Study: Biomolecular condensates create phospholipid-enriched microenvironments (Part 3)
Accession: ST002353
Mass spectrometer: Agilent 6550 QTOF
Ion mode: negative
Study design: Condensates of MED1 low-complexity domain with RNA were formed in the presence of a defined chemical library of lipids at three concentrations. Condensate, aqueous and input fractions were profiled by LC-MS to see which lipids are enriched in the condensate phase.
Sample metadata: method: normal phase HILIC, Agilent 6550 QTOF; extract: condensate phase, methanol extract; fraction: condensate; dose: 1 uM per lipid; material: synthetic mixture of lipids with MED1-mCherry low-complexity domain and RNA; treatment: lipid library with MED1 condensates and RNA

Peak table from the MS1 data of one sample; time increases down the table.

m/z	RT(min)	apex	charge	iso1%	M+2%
100.004	0.72	3.6e4	-	-	-
370.055	0.72	3.3e4	-	-	-
276.998	0.72	3.3e4	-	-	-
159.066	0.72	3.1e4	-	-	-
369.008	0.72	2.8e4	-	-	-
143.082	0.74	4.5e4	-	-	-
157.123	0.74	3.9e4	-	-	-
621.130	0.74	3.1e4	-	-	-
192.991	0.76	3.0e4	-	-	-
199.170	0.79	3.9e4	-	-	-
39.004	0.79	3.2e4	-	-	-
158.926	0.89	3.1e4	-	-	-
599.284	0.90	3.5e4	-	-	-
451.952	0.95	3.7e4	-	-	-
710.303	0.97	3.3e4	-	-	-
418.974	0.97	3.2e4	-	-	-
215.982	1.04	3.5e4	-	-	-
244.013	1.04	3.0e4	-	-	-
609.328	1.07	3.9e4	-	-	-
323.169	1.07	3.4e4	-	-	-
152.987	1.12	4.4e4	-	-	-
410.161	1.14	2.7e4	-	-	-
124.986	1.15	4.0e4	-	-	-
396.145	1.15	3.2e4	-	-	-
146.987	1.15	2.6e4	-	-	-
601.191	1.17	3.3e4	-	-	-
162.914	1.17	2.9e4	-	-	-
234.887	1.17	2.8e4	-	-	-
982.992	1.17	2.2e4	-	-	-
194.990	1.19	4.4e4	-	-	-
197.049	1.19	3.9e4	-	-	-
585.207	1.19	3.4e4	-	-	-
211.028	1.19	2.9e4	-	-	-
226.987	1.19	2.4e4	-	-	-
244.989	1.19	2.2e4	-	-	-
180.034	1.19	2.0e4	-	-	-
181.017	1.19	1.7e4	-	-	-
200.003	1.20	4.3e4	-	-	-
199.061	1.20	3.7e4	-	-	-
199.028	1.20	3.2e4	-	-	-
213.043	1.20	3.1e4	-	-	-
130.993	1.20	3.1e4	-	-	-
195.031	1.20	3.0e4	-	-	-
276.994	1.20	2.2e4	-	-	-
164.002	1.20	2.1e4	-	-	-
192.991	1.20	1.7e4	-	-	-
447.092	1.22	2.7e4	-	-	-
215.023	1.22	2.6e4	-	-	-
475.121	1.22	2.5e4	-	-	-
175.061	1.22	2.4e4	-	-	-
246.979	1.22	2.3e4	-	-	-
136.993	1.22	1.9e4	-	-	-
373.011	1.22	1.7e4	-	-	-
341.005	1.22	1.6e4	-	-	-
235.001	1.24	3.8e4	-	-	-
122.976	1.24	3.5e4	-	-	-
415.064	1.24	3.3e4	-	-	-
298.035	1.24	3.2e4	-	-	-
340.045	1.24	2.7e4	-	-	-
206.012	1.24	2.4e4	-	-	-
340.004	1.24	2.3e4	-	-	-
202.915	1.24	2.2e4	-	-	-
420.039	1.24	1.8e4	-	-	-
273.132	1.24	1.7e4	-	-	-
448.028	1.24	1.5e4	-	-	-
135.895	1.25	4.5e4	-	-	-
342.006	1.25	3.0e4	-	-	-
1035.994	1.25	1.9e4	-	-	-
132.901	1.25	1.9e4	-	-	-
347.006	1.25	1.9e4	-	-	-
116.929	1.25	1.7e4	-	-	-
252.015	1.25	1.6e4	-	-	-
137.892	1.25	1.5e4	-	-	-
155.866	1.27	3.1e4	-	-	-
793.390	1.27	2.3e4	-	-	-
727.300	1.28	4.5e4	-	-	-
422.229	1.28	4.3e4	-	-	-
962.325	1.28	3.0e4	-	-	-
678.290	1.28	2.6e4	-	-	-
783.331	1.28	2.3e4	-	-	-
706.318	1.28	2.2e4	-	-	-
736.364	1.28	2.0e4	-	-	-
183.004	1.30	3.6e4	-	-	-
813.375	1.30	2.5e4	-	-	-
935.308	1.30	2.5e4	1	68	64
646.317	1.30	2.1e4	-	-	-
668.276	1.30	2.0e4	-	-	-
369.048	1.30	1.7e4	-	-	-
756.312	1.30	1.6e4	-	-	-
696.305	1.30	1.5e4	-	-	-
356.172	1.30	1.2e4	-	-	-
773.308	1.32	4.2e4	1	65	-
562.225	1.32	3.9e4	-	-	-
624.240	1.32	3.7e4	-	-	-
257.939	1.32	3.5e4	-	-	-
552.183	1.32	3.3e4	-	-	-
801.338	1.32	3.1e4	-	-	-
955.989	1.32	2.2e4	-	-	-
799.324	1.32	2.0e4	-	-	-
700.263	1.32	1.7e4	-	-	-
742.329	1.32	1.6e4	-	-	-
745.277	1.33	4.1e4	1	74	-
931.038	1.33	4.0e4	-	-	-
958.055	1.33	3.7e4	-	-	-
673.221	1.33	3.0e4	-	-	-
597.178	1.33	3.0e4	-	-	-
598.186	1.33	2.6e4	-	-	-
933.038	1.33	1.7e4	-	-	-
640.248	1.33	1.4e4	-	-	-
522.321	1.35	4.1e4	-	-	-
783.994	1.35	3.9e4	-	-	-
646.199	1.35	3.8e4	-	-	-
423.326	1.35	3.6e4	-	-	-
621.304	1.35	2.2e4	-	-	-
648.198	1.35	1.5e4	-	-	-
459.326	1.35	1.3e4	-	-	-
596.333	1.37	3.4e4	-	-	-
718.255	1.37	3.2e4	-	-	-
771.293	1.37	3.2e4	1	69	-
717.246	1.37	2.7e4	-	-	-
595.449	1.37	2.0e4	-	-	-
580.338	1.37	1.8e4	-	-	-
297.959	1.38	3.9e4	-	-	-
312.204	1.38	3.7e4	-	-	-
743.263	1.38	3.4e4	-	-	-
716.242	1.38	3.4e4	-	-	-
744.272	1.38	3.0e4	-	-	-
205.160	1.38	2.5e4	-	-	-
715.232	1.38	2.4e4	-	-	-
690.227	1.38	2.1e4	-	-	-
572.260	1.38	1.7e4	-	-	-
530.250	1.40	2.6e4	-	-	-
396.999	1.40	2.0e4	-	-	-
355.966	1.42	3.6e4	-	-	-
860.534	1.42	3.4e4	-	-	-
415.007	1.42	3.2e4	-	-	-
599.474	1.42	3.1e4	-	-	-
393.979	1.42	2.8e4	-	-	-
417.318	1.42	2.4e4	-	-	-
342.996	1.42	2.4e4	-	-	-
419.230	1.42	2.1e4	-	-	-
386.999	1.42	1.5e4	-	-	-
239.060	1.42	1.2e4	-	-	-
557.456	1.43	3.9e4	-	-	-
367.285	1.43	3.7e4	-	-	-
409.165	1.43	3.6e4	-	-	-
577.482	1.43	2.1e4	-	-	-
486.228	1.45	4.0e4	-	-	-
368.117	1.45	3.7e4	-	-	-
686.420	1.45	3.0e4	-	-	-
339.253	1.45	2.7e4	-	-	-
700.435	1.45	2.0e4	-	-	-
425.362	1.45	2.0e4	-	-	-
200.004	1.45	1.3e4	-	-	-
332.141	1.47	4.2e4	-	-	-
421.330	1.47	3.2e4	-	-	-
374.244	1.47	3.0e4	-	-	-
369.300	1.47	2.8e4	-	-	-
535.247	1.47	2.7e4	-	-	-
495.313	1.47	2.6e4	-	-	-
397.332	1.47	2.2e4	-	-	-
362.172	1.47	1.9e4	-	-	-
387.990	1.47	1.9e4	-	-	-
280.152	1.47	1.9e4	-	-	-
279.162	1.47	1.9e4	-	-	-
499.101	1.47	1.4e4	-	-	-
520.025	1.48	4.0e4	-	-	-
545.186	1.48	3.7e4	-	-	-
551.242	1.48	3.0e4	-	-	-
377.138	1.48	2.8e4	-	-	-
359.975	1.48	1.7e4	-	-	-
442.212	1.48	1.6e4	-	-	-
193.087	1.48	1.5e4	-	-	-
547.184	1.48	1.4e4	-	-	-
347.147	1.50	4.0e4	-	-	-
341.269	1.50	3.9e4	-	-	-
157.124	1.50	3.5e4	-	-	-
386.284	1.50	3.4e4	-	-	-
448.174	1.50	3.4e4	-	-	-
377.246	1.50	3.2e4	-	-	-
157.007	1.50	3.2e4	-	-	-
347.198	1.50	2.9e4	-	-	-
330.161	1.50	2.8e4	-	-	-
346.158	1.50	2.7e4	-	-	-
355.285	1.50	2.6e4	-	-	-
407.257	1.50	2.0e4	-	-	-
354.008	1.50	1.8e4	-	-	-
479.013	1.50	1.7e4	-	-	-
361.144	1.50	1.7e4	-	-	-
488.236	1.50	1.6e4	-	-	-
373.011	1.50	1.4e4	-	-	-
137.892	1.50	1.4e4	-	-	-
325.003	1.50	1.2e4	-	-	-
353.011	1.50	1.1e4	-	-	-
305.005	1.50	1.1e4	-	-	-
313.238	1.52	3.9e4	-	-	-
349.213	1.52	3.5e4	-	-	-
390.300	1.52	3.0e4	-	-	-
207.139	1.52	2.9e4	-	-	-
409.270	1.52	2.8e4	-	-	-
